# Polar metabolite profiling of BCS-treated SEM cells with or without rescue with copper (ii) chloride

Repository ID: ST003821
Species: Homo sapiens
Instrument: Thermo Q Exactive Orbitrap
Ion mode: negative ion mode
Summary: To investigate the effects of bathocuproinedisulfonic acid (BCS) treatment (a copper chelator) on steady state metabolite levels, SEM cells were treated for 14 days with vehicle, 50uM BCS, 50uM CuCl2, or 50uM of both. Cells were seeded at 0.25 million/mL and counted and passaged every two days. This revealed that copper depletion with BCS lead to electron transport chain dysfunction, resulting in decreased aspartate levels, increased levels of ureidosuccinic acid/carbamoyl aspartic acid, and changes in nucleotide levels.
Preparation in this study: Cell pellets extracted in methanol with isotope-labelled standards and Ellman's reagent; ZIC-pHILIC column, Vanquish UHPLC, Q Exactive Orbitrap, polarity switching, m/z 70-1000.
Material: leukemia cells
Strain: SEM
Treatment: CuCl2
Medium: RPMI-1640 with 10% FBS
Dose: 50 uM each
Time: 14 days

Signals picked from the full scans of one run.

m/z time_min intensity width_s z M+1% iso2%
277.037 7.50 6.1e5 13 - - -
303.975 7.50 5.9e5 3 - - -
273.978 7.50 5.1e5 3 - - -
419.065 7.50 4.6e5 3 - - -
261.042 7.50 4.1e5 3 - - -
230.010 7.50 4.0e5 3 - - -
261.980 7.50 4.0e5 3 - - -
534.993 7.50 3.7e5 6 - - -
272.003 7.50 3.3e5 3 - - -
241.021 7.50 2.8e5 6 - - -
230.986 7.50 2.5e5 13 - - -
275.996 7.50 2.5e5 3 - - -
395.913 7.50 2.4e5 6 - - -
232.974 7.50 2.4e5 3 - - -
351.979 7.50 2.3e5 3 - - -
242.176 7.50 2.2e5 33 - - -
428.934 7.50 2.2e5 4 - - -
246.022 7.50 2.1e5 3 - - -
233.982 7.50 2.0e5 7 - - -
352.971 7.50 1.9e5 8 - - -
280.983 7.50 1.8e5 42 - - -
278.984 7.50 1.5e5 4 - - -
520.962 7.50 1.4e5 4 - - -
349.014 7.50 1.4e5 3 - - -
432.922 7.50 1.1e5 25 - - -
227.020 7.50 4.6e5 15 1 19 -
149.046 7.50 3.9e5 21 - - -
272.041 7.50 3.7e5 12 - - -
219.038 7.50 3.1e5 6 - - -
444.972 7.50 1.3e5 43 - - -
118.005 7.50 1.0e5 10 - - -
345.083 7.53 3.8e5 18 1 22 -
168.008 7.53 3.2e5 48 - - -
185.082 7.53 2.0e5 52 - - -
185.155 7.53 1.8e5 48 - - -
125.991 7.53 1.6e5 16 - - -
144.111 7.53 1.1e5 16 - - -
108.996 7.55 2.0e5 36 - - -
74.991 7.55 1.7e5 42 - - -
223.009 7.55 1.5e5 18 - - -
88.004 7.55 1.3e5 12 - - -
170.046 7.55 1.1e5 15 - - -
120.999 7.58 5.6e5 25 - - -
95.980 7.58 3.7e5 52 - - -
124.023 7.58 3.4e5 55 - - -
135.945 7.58 2.7e5 52 - - -
139.051 7.58 2.7e5 13 - - -
355.068 7.58 2.1e5 11 - - -
145.051 7.58 1.9e5 52 - - -
127.077 7.58 1.6e5 28 - - -
207.024 7.58 1.3e5 31 - - -
194.906 7.58 1.3e5 22 - - -
461.904 7.58 1.1e5 25 - - -
76.970 7.60 4.9e5 52 - - -
189.091 7.60 3.7e5 10 - - -
275.041 7.60 3.3e5 25 - - -
142.015 7.60 3.0e5 27 - - -
212.076 7.60 2.3e5 16 - - -
394.931 7.60 1.6e5 10 - - -
301.068 7.60 1.5e5 20 - - -
351.035 7.60 1.3e5 13 - - -
278.069 7.60 1.2e5 10 - - -
365.073 7.60 1.1e5 22 - - -
157.014 7.60 1.1e5 9 - - -
213.186 7.60 1.1e5 13 - - -
122.007 7.60 1.0e5 6 - - -
403.118 7.60 1.0e5 9 - - -
235.046 7.63 6.2e5 18 - - -
187.073 7.63 3.9e5 13 - - -
313.021 7.63 1.9e5 9 - - -
204.088 7.63 1.5e5 7 - - -
135.045 7.63 1.1e5 16 - - -
155.035 7.63 1.1e5 16 - - -
193.036 7.63 1.1e5 12 - - -
215.020 7.65 9.5e5 24 - - -
162.041 7.65 4.8e5 30 - - -
356.999 7.65 2.4e5 34 1 23 -
258.921 7.65 1.7e5 24 - - -
163.077 7.65 1.2e5 22 - - -
185.009 7.65 1.1e5 12 - - -
102.020 7.65 1.0e5 25 - - -
372.972 7.65 1.0e5 13 - - -
317.052 7.67 6.7e5 21 1 19 -
387.058 7.67 2.8e5 21 - - -
313.057 7.68 6.9e5 13 1 14 -
172.958 7.68 5.0e5 24 - - -
144.030 7.68 2.7e5 45 - - -
249.042 7.68 2.5e5 15 - - -
154.948 7.68 2.1e5 25 - - -
141.019 7.68 1.9e5 22 - - -
193.072 7.68 1.9e5 12 - - -
151.996 7.68 1.8e5 10 - - -
277.944 7.68 1.4e5 27 - - -
293.069 7.68 1.2e5 12 - - -
157.051 7.68 1.1e5 25 - - -
137.105 7.68 1.1e5 12 - - -
373.078 7.68 1.1e5 22 - - -
165.019 7.70 5.1e5 52 - - -
784.156 7.70 2.8e5 9 1 36 -
371.987 7.70 1.6e5 18 - - -
